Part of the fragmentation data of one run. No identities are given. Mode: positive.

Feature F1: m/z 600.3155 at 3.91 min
(229.1506, 77); (230.1137, 38); (245.1131, 24); (247.1184, 100); (263.1442, 25); (275.1085, 50); (360.1881, 50); (372.1744, 40); (485.2479, 62); (486.2497, 27)

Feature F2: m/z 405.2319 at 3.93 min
(147.0798, 31); (158.0768, 29); (195.1456, 24); (223.1443, 99); (243.1479, 25); (244.1293, 100); (342.2194, 45); (370.2128, 49); (391.3024, 27); (403.1909, 28)

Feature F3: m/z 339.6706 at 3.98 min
(86.0937, 20); (116.0711, 100); (132.1043, 17); (222.1300, 12); (231.1293, 16); (258.0620, 42); (259.0598, 20); (297.0820, 13); (325.1436, 64); (326.1477, 22)

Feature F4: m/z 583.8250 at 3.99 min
(183.1480, 40); (211.1421, 41); (229.1584, 52); (231.1233, 100); (242.1448, 47); (259.1210, 43); (326.2083, 89); (344.1810, 65); (360.1918, 90); (469.2495, 39)

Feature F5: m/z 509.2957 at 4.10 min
(116.0719, 19); (183.1453, 12); (229.1537, 21); (281.1082, 13); (281.1476, 100); (282.1564, 16); (366.2336, 31); (394.2326, 66); (395.2335, 24); (509.2989, 22)

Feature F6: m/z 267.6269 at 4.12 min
(110.0723, 60); (167.0390, 28); (167.0631, 100); (185.0716, 94); (186.0727, 48); (221.1187, 51); (223.1572, 58); (224.1529, 30); (227.1095, 70); (237.0802, 33)

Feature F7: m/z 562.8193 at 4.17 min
(118.0829, 38); (171.1504, 29); (199.1417, 63); (227.1033, 45); (229.1559, 100); (261.1647, 23); (342.1784, 31); (344.1776, 97); (427.2620, 21); (455.2533, 23)

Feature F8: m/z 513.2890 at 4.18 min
(84.0420, 15); (167.1171, 15); (225.1205, 18); (229.1587, 51); (245.0818, 18); (245.1120, 100); (246.1118, 29); (248.1607, 18); (342.1756, 18); (344.1766, 15)

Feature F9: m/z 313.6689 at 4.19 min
(86.0952, 37); (113.1181, 21); (116.0682, 55); (183.1448, 27); (187.1362, 23); (188.0408, 28); (200.1663, 32); (211.1372, 21); (273.1354, 100); (301.1237, 51)

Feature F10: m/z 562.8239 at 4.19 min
(97.8778, 30); (118.0899, 35); (171.1486, 80); (199.0895, 48); (229.1483, 100); (230.1599, 71); (245.1268, 45); (344.1764, 86); (455.2626, 38); (472.2678, 36)

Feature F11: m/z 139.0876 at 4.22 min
(121.0744, 25); (139.0877, 100)

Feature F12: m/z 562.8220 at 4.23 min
(193.0905, 24); (199.1128, 33); (199.1382, 43); (221.0926, 33); (229.1557, 30); (230.1121, 100); (231.1165, 17); (344.1772, 60); (455.2463, 21); (455.2695, 21)

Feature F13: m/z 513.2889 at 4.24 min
(116.0678, 37); (171.1483, 33); (217.1317, 28); (229.1049, 23); (229.1555, 46); (230.1497, 27); (245.1124, 100); (246.1286, 45); (255.1113, 29); (486.6768, 24)

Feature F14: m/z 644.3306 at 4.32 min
(229.1543, 100); (230.1098, 7); (230.1589, 10); (255.1091, 9); (283.1088, 21); (340.1890, 10); (380.1584, 18); (416.1849, 10); (494.2570, 7); (644.3314, 45)

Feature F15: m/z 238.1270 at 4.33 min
(163.0773, 32); (177.0730, 11); (183.0746, 20); (238.1284, 100)

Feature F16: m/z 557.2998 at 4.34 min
(149.0662, 21); (213.0933, 21); (229.1551, 42); (245.1130, 70); (246.1170, 33); (263.1366, 45); (342.1949, 28); (360.1867, 100); (369.0602, 21); (373.2430, 21)

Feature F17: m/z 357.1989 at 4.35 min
(106.0425, 25); (179.0416, 25); (183.0630, 21); (199.0784, 20); (229.1200, 26); (229.1490, 33); (247.1189, 100); (264.1141, 37); (275.1129, 52); (355.1257, 24)

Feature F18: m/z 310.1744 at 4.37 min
(113.1292, 11); (165.0609, 12); (167.1216, 13); (182.0599, 12); (193.0821, 10); (245.1932, 11); (264.1778, 34); (291.1868, 12); (293.1614, 15); (310.1740, 100)

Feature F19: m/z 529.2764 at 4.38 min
(120.0836, 12); (127.0839, 9); (183.1502, 14); (215.1364, 10); (227.1191, 11); (229.1563, 100); (230.1606, 21); (244.1254, 10); (273.1325, 11); (302.1482, 9)

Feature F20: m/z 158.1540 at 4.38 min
(130.0667, 4); (158.1522, 100)

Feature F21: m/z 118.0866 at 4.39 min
(100.8986, 6); (118.0863, 100)

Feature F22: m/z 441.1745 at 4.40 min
(167.0651, 19); (183.1503, 31); (185.0668, 34); (189.1621, 19); (261.0988, 21); (266.1299, 100); (267.1319, 35); (294.1300, 25); (308.1522, 21); (439.3026, 40)

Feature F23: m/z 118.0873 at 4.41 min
(117.1225, 10); (117.9523, 11); (118.0851, 100)

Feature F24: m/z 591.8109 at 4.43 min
(110.0708, 23); (112.1119, 15); (116.0681, 55); (174.0635, 15); (230.1025, 20); (230.1469, 14); (245.1122, 100); (343.1757, 18); (473.2633, 18); (583.2679, 14)

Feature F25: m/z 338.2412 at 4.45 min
(110.0708, 37); (111.0297, 25); (143.1190, 22); (156.0813, 52); (167.1526, 35); (199.1201, 22); (227.0698, 22); (230.1085, 23); (244.1624, 30); (338.2457, 100)

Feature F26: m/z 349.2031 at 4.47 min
(169.1286, 14); (197.0912, 14); (229.1141, 15); (229.1527, 100); (231.0081, 13); (231.1227, 45); (259.1158, 14); (277.1561, 17); (300.1542, 17); (328.1956, 14)

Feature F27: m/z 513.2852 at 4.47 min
(171.1478, 29); (199.1486, 38); (244.1177, 25); (245.1154, 100); (246.1226, 37); (251.1559, 27); (300.1794, 24); (327.1396, 24); (364.0837, 26); (464.2058, 22)

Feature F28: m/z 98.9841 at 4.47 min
(89.1088, 5); (98.9844, 100)

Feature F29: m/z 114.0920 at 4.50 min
(113.9629, 35); (114.0914, 100); (114.5522, 4)

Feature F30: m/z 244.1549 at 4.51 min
(85.0642, 19); (86.0988, 32); (132.0958, 44); (133.1101, 18); (183.1810, 34); (198.1494, 100); (199.1246, 19); (216.1466, 15); (226.1715, 16); (244.1572, 53)

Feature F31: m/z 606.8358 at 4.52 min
(160.1113, 17); (161.1178, 14); (199.1040, 19); (215.1396, 14); (287.1779, 13); (342.1811, 19); (344.1757, 100); (455.2533, 16); (583.2946, 20); (583.3499, 17)

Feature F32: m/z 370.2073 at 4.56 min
(132.0733, 9); (178.0573, 12); (183.1513, 14); (206.0580, 19); (229.1561, 97); (273.1341, 100); (274.1071, 19); (274.1428, 28); (301.1289, 50); (329.0419, 9)

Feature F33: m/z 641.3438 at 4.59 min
(101.0726, 9); (199.1045, 8); (227.0963, 22); (229.1201, 17); (328.1924, 15); (342.1643, 9); (344.1779, 100); (345.1813, 22); (455.2647, 10); (583.3210, 11)

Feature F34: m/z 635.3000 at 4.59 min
(116.0668, 32); (215.1414, 45); (229.1429, 46); (244.1285, 44); (261.1248, 31); (353.2259, 33); (357.1828, 100); (520.2383, 64); (575.7540, 34); (635.3004, 74)

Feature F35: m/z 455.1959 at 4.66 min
(164.1201, 23); (206.1297, 33); (212.0872, 22); (229.1571, 25); (280.1472, 100); (281.1447, 34); (284.1672, 24); (323.1709, 27); (357.1797, 24); (453.3063, 27)

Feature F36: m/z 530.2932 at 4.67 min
(116.0744, 28); (120.0792, 31); (205.0809, 28); (227.1284, 26); (229.1483, 100); (257.1280, 30); (310.2144, 36); (319.0497, 30); (333.1058, 31); (377.2276, 29)

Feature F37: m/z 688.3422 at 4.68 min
(211.1491, 48); (229.1466, 38); (240.0729, 38); (245.1238, 51); (268.0669, 52); (326.2098, 100); (335.1446, 88); (363.1390, 69); (511.2564, 36); (534.2648, 37)

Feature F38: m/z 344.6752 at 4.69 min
(116.0748, 26); (132.0969, 22); (183.1471, 29); (185.1574, 29); (227.1068, 22); (230.1153, 24); (240.0796, 49); (270.0758, 27); (328.2180, 25); (335.1537, 100)

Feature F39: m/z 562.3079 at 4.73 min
(118.0874, 46); (217.1326, 47); (227.1564, 23); (245.1294, 53); (295.1603, 100); (342.1588, 36); (344.1838, 90); (355.1701, 30); (455.2646, 38); (472.3015, 27)

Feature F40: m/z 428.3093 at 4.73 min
(167.0590, 38); (185.0488, 17); (215.1317, 43); (224.0829, 31); (280.1052, 19); (280.1463, 85); (281.1410, 31); (308.1396, 100); (382.3311, 18); (428.3118, 17)

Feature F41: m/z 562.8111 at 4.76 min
(118.0855, 31); (171.1499, 53); (199.1277, 29); (227.1004, 39); (229.1582, 67); (264.1294, 30); (344.1820, 100); (358.1742, 30); (365.2491, 32); (472.1350, 28)

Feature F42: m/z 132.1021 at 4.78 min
(86.0979, 29); (132.1022, 100)

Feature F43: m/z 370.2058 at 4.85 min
(129.0607, 24); (191.0734, 19); (196.1677, 32); (209.8838, 17); (229.1589, 100); (254.1110, 18); (273.1480, 21); (274.1797, 22); (303.1055, 29); (328.0912, 18)

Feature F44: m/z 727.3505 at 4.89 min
(183.1471, 24); (211.1462, 18); (261.0764, 54); (307.0734, 15); (326.2083, 36); (374.1626, 100); (375.1696, 21); (402.1504, 27); (612.2941, 32); (727.3432, 27)

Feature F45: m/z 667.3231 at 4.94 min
(167.0581, 6); (185.0723, 5); (264.1118, 60); (265.1160, 11); (292.1067, 100); (293.1100, 26); (667.3220, 3)

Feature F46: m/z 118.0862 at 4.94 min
(97.4104, 4); (118.0871, 100)

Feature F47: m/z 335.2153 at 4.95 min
(86.0963, 30); (181.0714, 21); (189.0510, 17); (205.0779, 20); (235.0998, 16); (277.1121, 19); (277.2107, 18); (281.1457, 28); (313.1892, 25); (335.2201, 100)

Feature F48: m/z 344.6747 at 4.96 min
(116.0463, 9); (116.0699, 79); (184.1595, 9); (211.1415, 15); (250.0625, 7); (268.0706, 45); (269.0522, 8); (293.1032, 9); (335.1490, 100); (336.1504, 15)

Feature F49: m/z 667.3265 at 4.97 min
(185.0714, 6); (229.1574, 6); (264.1129, 41); (265.1086, 13); (292.0320, 9); (292.1068, 100); (293.1113, 16); (295.1692, 5); (360.1831, 6); (383.2231, 5)

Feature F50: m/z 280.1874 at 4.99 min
(127.8968, 38); (161.1337, 33); (179.0890, 100); (219.0567, 80); (235.7958, 20); (274.9788, 80)

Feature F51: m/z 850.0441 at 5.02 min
(271.0863, 23); (413.4720, 19); (431.1984, 24); (440.7739, 20); (496.1646, 22); (596.2682, 20); (749.3197, 19); (750.3492, 24); (808.0035, 100); (850.0475, 52)

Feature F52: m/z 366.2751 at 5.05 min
(110.0643, 100); (156.0699, 91); (173.9979, 49); (190.8696, 17); (209.0797, 34); (220.1125, 60); (301.1628, 30); (304.2816, 36); (335.1705, 40); (347.3134, 19)

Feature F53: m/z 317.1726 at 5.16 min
(157.1303, 18); (239.1106, 5); (243.0740, 18); (255.2609, 11); (263.0840, 21); (275.2025, 20); (279.2143, 13); (299.2150, 16); (313.1278, 11); (317.1773, 100)

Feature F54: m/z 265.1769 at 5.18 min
(95.0810, 91); (106.0526, 51); (123.1250, 67); (167.0737, 65); (205.1092, 100); (221.1907, 50); (233.1196, 65); (247.1039, 54)

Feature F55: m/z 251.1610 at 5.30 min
(169.9875, 10); (190.9628, 10); (191.0692, 4); (193.0156, 12); (229.0359, 15); (249.1784, 10); (251.1603, 100)

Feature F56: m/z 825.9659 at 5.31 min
(186.1307, 35); (187.1140, 22); (219.1171, 35); (250.9917, 21); (460.1396, 25); (491.2134, 22); (547.9523, 23); (567.0984, 28); (810.4754, 27); (825.9658, 100)

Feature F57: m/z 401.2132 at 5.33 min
(211.1411, 24); (229.1533, 100); (230.1519, 16); (231.1349, 14); (268.0551, 18); (295.1972, 12); (335.1403, 15); (336.1046, 14); (372.1615, 17); (399.1748, 12)

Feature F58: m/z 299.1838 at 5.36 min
(96.0836, 9); (109.0973, 11); (197.1396, 9); (207.0487, 9); (244.0077, 10); (257.0104, 9); (257.2474, 22); (259.1664, 13); (297.2287, 10); (299.1835, 100)

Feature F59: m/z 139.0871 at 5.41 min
(98.9701, 5); (123.9527, 15); (139.0901, 100)

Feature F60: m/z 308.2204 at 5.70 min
(117.0835, 21); (166.9915, 23); (207.0906, 13); (228.0227, 19); (308.2167, 100)

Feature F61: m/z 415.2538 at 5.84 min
(119.0864, 16); (173.0997, 9); (215.0365, 13); (244.1725, 8); (277.2140, 13); (310.0956, 11); (314.1711, 7); (371.3445, 9); (376.1891, 5); (415.2520, 100)

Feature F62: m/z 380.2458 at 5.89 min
(225.2224, 79); (248.7599, 32); (273.1629, 75); (277.1848, 64); (321.0764, 55); (334.9512, 64); (356.8839, 41); (364.2671, 100); (378.6736, 100)

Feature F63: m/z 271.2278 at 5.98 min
(91.0452, 70); (99.0829, 86); (142.9512, 58); (169.0959, 100); (174.9949, 47); (187.1038, 62); (209.1399, 45); (235.2120, 74); (253.2164, 79); (254.2320, 58)

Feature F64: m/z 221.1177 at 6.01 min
(161.0898, 16); (164.0859, 21); (165.0504, 24); (221.1139, 100)

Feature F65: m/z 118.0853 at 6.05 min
(117.0560, 11); (118.0552, 12); (118.0871, 100)

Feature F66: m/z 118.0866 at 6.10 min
(118.0872, 100)

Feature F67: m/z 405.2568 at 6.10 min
(210.8560, 9); (235.1668, 10); (245.1046, 11); (288.1225, 5); (321.1854, 5); (385.2903, 8); (387.2112, 6); (403.2272, 5); (403.3427, 8); (405.2611, 100)

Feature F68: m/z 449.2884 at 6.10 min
(254.1631, 50); (254.2513, 70); (279.1104, 48); (348.2137, 88); (359.2595, 83); (411.3116, 63); (446.1836, 50); (447.2934, 100)

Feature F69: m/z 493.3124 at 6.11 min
(159.0705, 11); (171.0461, 8); (197.1275, 15); (229.1465, 13); (263.1324, 12); (277.8119, 13); (316.9453, 7); (317.1763, 12); (321.1940, 11); (493.3119, 100)

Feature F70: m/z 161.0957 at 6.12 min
(86.0901, 8); (161.0966, 100)

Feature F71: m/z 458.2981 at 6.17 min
(102.0480, 13); (119.0833, 15); (120.0681, 16); (159.0662, 12); (263.2078, 14); (275.2030, 10); (327.1830, 12); (411.3328, 11); (438.8879, 13); (458.2923, 100)

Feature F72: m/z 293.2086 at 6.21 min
(82.9445, 9); (122.1501, 16); (145.1746, 3); (229.1390, 10); (266.1019, 12); (291.2237, 16); (293.2087, 100)

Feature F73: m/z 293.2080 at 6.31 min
(233.1262, 60); (270.0644, 41); (276.2028, 100)

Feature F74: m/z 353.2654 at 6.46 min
(135.0803, 5); (257.1259, 5); (267.1644, 5); (293.2116, 7); (313.2104, 5); (315.1880, 5); (331.3142, 5); (351.2396, 9); (351.2646, 7); (353.2653, 100)

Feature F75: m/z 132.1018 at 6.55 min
(86.0963, 36); (87.0993, 8); (105.0318, 6); (121.9643, 18); (132.0992, 100)

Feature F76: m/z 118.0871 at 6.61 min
(78.9232, 5); (98.4443, 5); (116.5367, 10); (118.0861, 100)

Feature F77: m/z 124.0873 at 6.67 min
(107.0593, 14); (124.0861, 100)

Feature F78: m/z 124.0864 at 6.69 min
(83.0637, 17); (113.9591, 11); (124.0865, 100)

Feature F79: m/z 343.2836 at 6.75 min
(133.0844, 15); (149.1359, 22); (161.1247, 24); (265.0096, 14); (297.8545, 14); (299.9076, 15); (302.1941, 24); (307.2719, 22); (341.2547, 22); (343.2844, 100)

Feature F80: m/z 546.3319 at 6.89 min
(263.0481, 56); (264.0530, 18); (319.1104, 39); (375.1181, 13); (375.1710, 88); (376.1745, 21); (431.2284, 67); (432.2244, 13); (487.2986, 100); (488.3062, 37)

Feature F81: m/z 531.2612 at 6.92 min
(132.1014, 18); (263.0526, 11); (264.0431, 20); (319.1075, 24); (323.2488, 17); (372.0454, 9); (375.1714, 14); (487.3096, 12); (529.2429, 11); (531.2618, 100)

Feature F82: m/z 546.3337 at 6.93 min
(263.0432, 55); (264.0481, 18); (319.1065, 60); (375.1277, 18); (375.1681, 60); (376.1701, 31); (425.8774, 20); (431.2334, 43); (487.2911, 100); (488.2988, 44)

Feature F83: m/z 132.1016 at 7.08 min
(86.0989, 100); (118.9449, 14)

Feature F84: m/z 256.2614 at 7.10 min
(102.0902, 18); (185.2470, 9); (226.6987, 6); (253.4144, 5); (256.2628, 100)

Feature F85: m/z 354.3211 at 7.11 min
(139.1079, 44); (164.9334, 53); (174.9985, 50); (222.0578, 52); (247.1974, 52); (284.0900, 58); (313.2936, 45); (331.2815, 42); (352.3128, 59); (354.3259, 100)

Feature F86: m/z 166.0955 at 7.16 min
(80.9459, 12); (121.0833, 10); (124.0937, 17); (125.0892, 25); (125.9870, 22); (166.0975, 100)

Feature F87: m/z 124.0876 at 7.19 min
(81.0494, 10); (124.0893, 100)

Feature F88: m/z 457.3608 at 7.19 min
(118.0819, 18); (121.0750, 23); (159.0738, 65); (313.1527, 22); (331.2035, 21); (439.3576, 100); (440.3445, 36); (440.3770, 19); (446.3667, 21); (455.1990, 21)

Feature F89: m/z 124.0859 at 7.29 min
(96.0487, 9); (96.0754, 9); (124.0860, 100)

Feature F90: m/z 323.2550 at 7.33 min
(99.0556, 22); (221.1752, 7); (262.2260, 13); (318.2082, 11); (319.9845, 4); (321.2279, 12); (323.2574, 100)

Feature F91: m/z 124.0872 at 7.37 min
(107.1206, 3); (115.9613, 7); (124.0848, 100)

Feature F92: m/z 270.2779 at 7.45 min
(109.1019, 93); (111.0462, 86); (143.0813, 77); (181.0794, 100); (191.9760, 59); (210.0793, 66); (212.1481, 70); (214.0672, 66); (230.2111, 32)

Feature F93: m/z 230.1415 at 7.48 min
(181.1019, 12); (230.1383, 100)

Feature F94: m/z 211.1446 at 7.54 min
(86.0955, 78); (98.0591, 95); (166.0962, 100); (184.1361, 40); (195.0692, 73)

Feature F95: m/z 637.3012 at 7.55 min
(176.0565, 44); (239.0369, 58); (306.0386, 52); (329.0875, 50); (330.2021, 45); (337.0158, 67); (381.0985, 50); (581.2391, 100); (582.2582, 49); (583.2466, 45)

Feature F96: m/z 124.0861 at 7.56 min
(81.0693, 11); (95.0240, 3); (124.0851, 100)

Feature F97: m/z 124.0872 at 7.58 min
(123.0823, 8); (123.9588, 11); (123.9882, 9); (124.0464, 8); (124.0864, 100)

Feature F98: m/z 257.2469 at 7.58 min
(85.1019, 97); (99.9666, 20); (103.0757, 81); (133.0812, 72); (185.1567, 100); (190.9986, 72); (197.1310, 57); (198.8638, 43); (201.1685, 58); (229.0702, 42)

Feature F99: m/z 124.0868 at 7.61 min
(107.0595, 12); (124.0857, 100)

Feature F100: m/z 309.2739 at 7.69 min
(125.1374, 14); (193.1199, 20); (197.0777, 13); (242.8484, 12); (258.8638, 13); (269.2514, 38); (270.2320, 12); (270.2838, 100); (271.2880, 11); (282.8744, 10)

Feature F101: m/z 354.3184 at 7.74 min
(95.0139, 18); (209.0803, 18); (222.0619, 18); (279.1349, 15); (313.2791, 21); (319.2886, 20); (329.3299, 13); (331.2375, 14); (331.2997, 100); (332.3007, 11)

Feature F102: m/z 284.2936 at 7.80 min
(97.0539, 6); (125.1265, 7); (179.1782, 4); (184.8855, 4); (195.1706, 7); (210.1923, 5); (225.0098, 5); (267.1735, 3); (282.2806, 3); (284.2899, 100)

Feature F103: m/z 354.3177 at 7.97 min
(77.0069, 20); (113.0817, 20); (131.0884, 40); (164.9149, 18); (236.9828, 17); (296.2669, 18); (313.2916, 38); (331.2711, 22); (331.3032, 43); (354.3190, 100)

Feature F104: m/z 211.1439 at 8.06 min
(86.0947, 18); (153.1176, 10); (183.1532, 12); (194.1156, 12); (211.1407, 100)

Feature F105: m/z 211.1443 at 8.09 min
(149.0599, 94); (153.0892, 61); (183.1543, 100)

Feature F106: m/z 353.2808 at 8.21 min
(99.0567, 100); (267.1446, 68); (270.0415, 89); (313.2911, 91); (331.3067, 63); (351.2612, 75); (351.2928, 52)

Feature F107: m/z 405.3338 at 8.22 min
(98.9159, 5); (165.0853, 4); (220.0580, 4); (247.0807, 4); (315.1409, 4); (322.8277, 2); (380.2251, 3); (403.3188, 3); (405.3350, 100)

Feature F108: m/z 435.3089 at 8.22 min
(78.9445, 30); (131.1294, 59); (162.9719, 100); (164.0827, 83); (278.2068, 75); (293.1745, 61); (303.1246, 94); (317.0989, 86); (344.1566, 61); (433.2959, 84)

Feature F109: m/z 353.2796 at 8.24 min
(165.0487, 52); (293.1667, 67); (316.9796, 27); (331.3006, 100); (332.3013, 56); (349.3955, 20); (351.1918, 23); (351.2289, 53); (351.2578, 80)

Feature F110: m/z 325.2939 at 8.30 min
(111.1175, 5); (115.0635, 6); (129.0669, 7); (267.2650, 10); (268.2666, 7); (285.2795, 35); (286.2773, 9); (288.8303, 6); (303.2846, 8); (325.2910, 100)

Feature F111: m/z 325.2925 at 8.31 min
(97.0644, 4); (97.1037, 4); (116.0576, 5); (129.0764, 4); (165.1684, 4); (267.2686, 5); (285.2748, 15); (286.2811, 5); (315.2743, 4); (325.2912, 100)

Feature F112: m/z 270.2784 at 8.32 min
(96.0923, 14); (270.2785, 100)

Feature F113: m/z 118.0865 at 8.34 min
(118.0872, 100); (118.1118, 16)

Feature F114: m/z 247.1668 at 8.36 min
(124.0858, 100); (124.1633, 5); (189.1280, 12)

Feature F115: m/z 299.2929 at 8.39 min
(97.1041, 25); (243.2281, 20); (282.1584, 7); (282.2620, 27); (283.2178, 20); (299.2966, 100)

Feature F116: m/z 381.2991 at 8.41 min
(173.0168, 11); (335.2255, 12); (340.8806, 10); (341.1423, 14); (379.2003, 3); (381.2989, 100)

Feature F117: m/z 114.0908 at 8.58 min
(113.0613, 11); (113.8926, 18); (114.0174, 13); (114.0528, 24); (114.0896, 100)

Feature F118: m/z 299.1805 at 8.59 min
(168.0804, 54); (238.1470, 48); (239.2301, 49); (253.1759, 52); (257.2508, 82); (262.2269, 37); (299.1802, 100)

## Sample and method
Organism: Staphylococcus epidermidis
Mass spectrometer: maXis
Medium: Tryptic Soy Broth
Setting: healthy human skin isolate
Material: bacterial culture supernatant extract
Extract: methanol
Title: Staphylococcus healthy skin isolates
MassIVE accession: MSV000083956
